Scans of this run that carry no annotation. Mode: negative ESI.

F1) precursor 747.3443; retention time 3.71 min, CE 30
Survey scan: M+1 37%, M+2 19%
152.0330(21) 271.1668(121) 289.1745(302) 397.1308(86) 415.1429(999)
687.2787(114) 687.2988(216) 687.3299(228)

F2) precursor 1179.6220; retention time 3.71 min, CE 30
152.0442(14) 559.1699(17) 559.1895(26) 817.3657(53) 843.4232(54)
1119.6174(999)

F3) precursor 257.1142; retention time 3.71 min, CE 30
59.0145(999) 83.0474(144) 114.9696(676) 115.0241(169) 132.9824(364)

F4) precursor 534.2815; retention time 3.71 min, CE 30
375.9872(360) 456.1891(66) 462.2810(999) 490.2934(823)

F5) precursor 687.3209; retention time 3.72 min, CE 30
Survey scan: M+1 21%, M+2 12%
59.0156(19) 119.0352(62) 149.0439(61) 179.0507(50) 271.1508(104)
271.1721(176) 271.1947(83) 289.1826(759) 397.1294(376) 415.1440(999)
585.2740(61) 647.3082(192) 647.3316(192) 687.3162(247)

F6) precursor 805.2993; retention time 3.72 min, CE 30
431.0310(633) 685.2873(240) 701.2413(485) 745.2714(708) 745.2948(999)

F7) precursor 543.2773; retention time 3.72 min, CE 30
271.0618(904) 331.2569(999)

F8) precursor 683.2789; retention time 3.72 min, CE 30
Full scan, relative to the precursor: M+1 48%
61.9898(32) 603.2451(150) 603.2798(999) 647.3085(388)

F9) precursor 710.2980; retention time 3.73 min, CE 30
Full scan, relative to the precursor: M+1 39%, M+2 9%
61.9900(999) 603.2897(445)

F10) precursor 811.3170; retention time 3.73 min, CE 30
152.0354(112) 498.6296(203) 751.3023(999)

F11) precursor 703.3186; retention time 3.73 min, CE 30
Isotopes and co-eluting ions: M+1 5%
287.1655(141) 305.1769(999) 415.1482(572) 485.2899(46)

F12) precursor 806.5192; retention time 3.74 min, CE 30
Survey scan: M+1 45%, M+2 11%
686.2635(43) 806.5208(999)

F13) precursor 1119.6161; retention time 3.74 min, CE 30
146.9621(138) 152.0390(140) 541.1968(264) 559.1880(805) 806.5312(967)
817.3904(973) 843.4108(659) 861.4193(999)

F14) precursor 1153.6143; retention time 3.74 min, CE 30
61.9882(22) 559.1682(66) 1093.5426(83) 1093.6018(999) 1093.7257(37)

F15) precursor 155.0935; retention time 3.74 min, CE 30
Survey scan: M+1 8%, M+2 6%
59.0150(999) 76.9711(110)

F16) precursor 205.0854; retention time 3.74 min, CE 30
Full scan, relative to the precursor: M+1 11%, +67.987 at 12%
59.0119(487) 61.9887(999) 119.0463(692)

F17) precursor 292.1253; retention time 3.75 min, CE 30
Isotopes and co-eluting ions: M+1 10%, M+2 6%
61.9896(999) 152.0329(180) 232.0482(55)

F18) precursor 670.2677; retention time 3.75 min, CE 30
61.9915(80) 295.9801(176) 295.9949(234) 543.9539(318) 554.2067(160)
596.3447(999) 610.2614(968)

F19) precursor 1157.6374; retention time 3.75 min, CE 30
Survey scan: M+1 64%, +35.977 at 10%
1095.6665(70) 1097.5509(105) 1097.6021(526) 1097.6332(999) 1097.7043(210)

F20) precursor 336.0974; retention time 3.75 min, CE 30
223.1684(334) 223.9710(502) 225.0559(503) 225.2566(756) 227.0043(337)
227.2327(337) 301.0652(777) 319.0696(999)

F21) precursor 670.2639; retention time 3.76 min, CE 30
295.9724(17) 295.9872(69) 296.0067(69) 377.2415(39) 485.2555(44)
485.2694(276) 554.2148(118) 596.3456(318) 670.2706(999)

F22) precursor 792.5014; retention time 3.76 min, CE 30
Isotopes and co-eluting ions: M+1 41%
241.0160(6) 789.9526(8) 792.5061(999)

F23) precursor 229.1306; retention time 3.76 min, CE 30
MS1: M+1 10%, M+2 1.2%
42.0001(290) 61.9905(999)

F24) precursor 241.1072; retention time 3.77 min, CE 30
59.0159(999) 115.0219(68) 133.0701(220)

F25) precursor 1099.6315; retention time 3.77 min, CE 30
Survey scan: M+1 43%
1099.6415(999) 1099.6693(500)

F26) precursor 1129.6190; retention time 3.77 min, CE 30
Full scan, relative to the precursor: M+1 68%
397.1475(50) 813.4064(71) 1069.5286(55) 1069.5920(999) 1069.6594(82)

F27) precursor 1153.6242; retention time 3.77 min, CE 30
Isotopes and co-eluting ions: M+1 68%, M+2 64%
541.1608(35) 837.4488(131) 1069.6227(247) 1093.5790(714) 1093.6144(999)

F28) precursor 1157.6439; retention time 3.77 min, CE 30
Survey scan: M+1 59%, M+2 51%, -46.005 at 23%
861.4316(125) 1097.4159(84) 1097.6339(999)

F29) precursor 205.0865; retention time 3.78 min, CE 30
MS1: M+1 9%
59.0151(999)

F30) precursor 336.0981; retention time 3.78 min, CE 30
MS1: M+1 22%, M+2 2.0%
61.9882(105) 79.9608(119) 159.0316(559) 160.0394(588) 275.0766(110)
275.0970(73) 277.0650(74) 301.0598(999) 319.0757(989)

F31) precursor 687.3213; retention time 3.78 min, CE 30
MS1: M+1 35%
113.0267(167) 271.1730(65) 289.1810(800) 397.1351(391) 415.1430(999)
415.1701(240) 599.3108(480)

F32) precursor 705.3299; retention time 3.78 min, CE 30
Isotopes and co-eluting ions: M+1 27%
59.0140(14) 89.0236(70) 143.0746(89) 179.0603(74) 235.0797(57)
289.1831(771) 306.1831(65) 397.1301(74) 415.1441(999)

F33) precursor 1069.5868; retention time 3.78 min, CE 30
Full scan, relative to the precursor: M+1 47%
813.3807(125) 813.4118(999) 813.4567(375)

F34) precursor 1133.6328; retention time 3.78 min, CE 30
1073.6163(999) 1073.6667(333) 1133.6454(27)

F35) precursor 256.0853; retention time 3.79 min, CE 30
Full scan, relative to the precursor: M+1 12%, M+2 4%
59.0148(704) 63.9648(17) 78.9860(86) 79.9587(307) 80.9659(813)
136.9925(113) 182.0529(999)

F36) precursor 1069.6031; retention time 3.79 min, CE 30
813.4567(999)

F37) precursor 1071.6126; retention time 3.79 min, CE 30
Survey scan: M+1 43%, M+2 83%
541.1757(999)

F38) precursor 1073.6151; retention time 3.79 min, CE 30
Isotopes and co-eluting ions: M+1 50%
1071.6274(264) 1073.6227(999)

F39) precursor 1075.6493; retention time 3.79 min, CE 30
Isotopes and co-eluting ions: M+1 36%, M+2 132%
813.4207(87) 1075.6448(999)

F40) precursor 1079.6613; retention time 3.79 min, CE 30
815.4171(51) 1079.6768(999)

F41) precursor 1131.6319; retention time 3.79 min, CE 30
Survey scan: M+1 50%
559.1882(41) 795.4013(81) 817.3858(33) 1071.6071(999) 1071.6476(253)

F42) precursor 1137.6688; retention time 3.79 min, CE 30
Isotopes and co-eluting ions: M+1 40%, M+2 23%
797.3953(82) 1076.6819(64) 1077.6561(999) 1077.7064(319)

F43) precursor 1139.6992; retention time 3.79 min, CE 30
823.4129(20) 1079.6591(727) 1079.6932(999)

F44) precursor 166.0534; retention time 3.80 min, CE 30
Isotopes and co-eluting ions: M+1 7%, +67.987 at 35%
79.9531(363) 79.9594(999)

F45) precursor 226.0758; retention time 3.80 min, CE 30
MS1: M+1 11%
59.0141(997) 79.9572(380) 106.9818(21) 152.0384(999)

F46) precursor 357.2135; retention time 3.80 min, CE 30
129.1084(999)

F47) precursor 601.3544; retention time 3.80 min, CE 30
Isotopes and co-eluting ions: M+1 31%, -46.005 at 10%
374.9786(45) 557.3331(824) 571.3439(111) 601.3524(999)

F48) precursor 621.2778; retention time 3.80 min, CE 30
577.2393(314) 577.2653(838) 621.2779(999)

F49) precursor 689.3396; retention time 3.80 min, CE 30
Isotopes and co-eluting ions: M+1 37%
291.1900(999) 415.1522(954)

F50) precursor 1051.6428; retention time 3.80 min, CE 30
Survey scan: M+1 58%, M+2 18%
769.4050(56) 795.3930(31) 795.4266(19) 795.4514(13) 797.4108(69)
813.3956(35) 889.5952(20) 1051.6324(999)

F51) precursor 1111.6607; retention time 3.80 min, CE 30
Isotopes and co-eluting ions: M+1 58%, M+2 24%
795.3789(21) 797.3969(14) 797.4241(14) 815.4467(11) 1048.3152(12)
1051.6449(999) 1051.7271(16)

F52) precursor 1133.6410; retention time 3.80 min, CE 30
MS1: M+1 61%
1051.6506(313) 1073.5723(152) 1073.6278(999) 1073.6792(131)

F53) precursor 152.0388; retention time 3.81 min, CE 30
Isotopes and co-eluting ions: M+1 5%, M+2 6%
79.9582(999) 106.9820(45) 152.0395(49)

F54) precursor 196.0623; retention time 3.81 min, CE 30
79.9576(397) 80.9659(999)

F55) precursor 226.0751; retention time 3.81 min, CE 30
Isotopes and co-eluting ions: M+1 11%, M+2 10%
59.0141(999) 79.9570(398) 106.9800(47) 152.0387(974)

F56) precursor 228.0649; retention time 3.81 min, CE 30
59.0132(281) 60.9931(248) 61.0168(22) 79.9576(999) 80.9636(17)
81.9540(83) 106.9809(358) 108.9768(30) 136.0067(70) 151.0332(62)
152.0387(55) 154.0348(557)

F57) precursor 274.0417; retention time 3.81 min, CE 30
61.9876(43) 106.9801(999)

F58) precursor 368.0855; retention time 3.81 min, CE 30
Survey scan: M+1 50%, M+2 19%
59.0138(230) 157.0355(138) 201.0244(999)

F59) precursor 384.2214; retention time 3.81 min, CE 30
59.0135(407) 156.9839(96) 173.0125(330) 173.1062(61) 217.0000(999)

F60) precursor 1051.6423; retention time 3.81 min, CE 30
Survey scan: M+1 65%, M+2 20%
559.2111(11) 795.3665(28) 795.4174(25) 797.4061(55) 797.4404(8)
815.4127(9) 889.5952(13) 1048.2562(15) 1051.6433(999)

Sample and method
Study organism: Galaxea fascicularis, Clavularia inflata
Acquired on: ABI Sciex 6600 TripleTOF
Study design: Two symbiotic corals, the stony coral Galaxea fascicularis and the soft coral Clavularia inflata, were exposed to acute heat stress (33 °C for 72 h) or kept at 27 °C. Whole holobiont metabolomes were compared to identify lineage-specific thermal responses.
Treatment: control (27 °C)
Method: HILIC, negative mode
Time: 72 h
Material: whole coral holobiont
Sample: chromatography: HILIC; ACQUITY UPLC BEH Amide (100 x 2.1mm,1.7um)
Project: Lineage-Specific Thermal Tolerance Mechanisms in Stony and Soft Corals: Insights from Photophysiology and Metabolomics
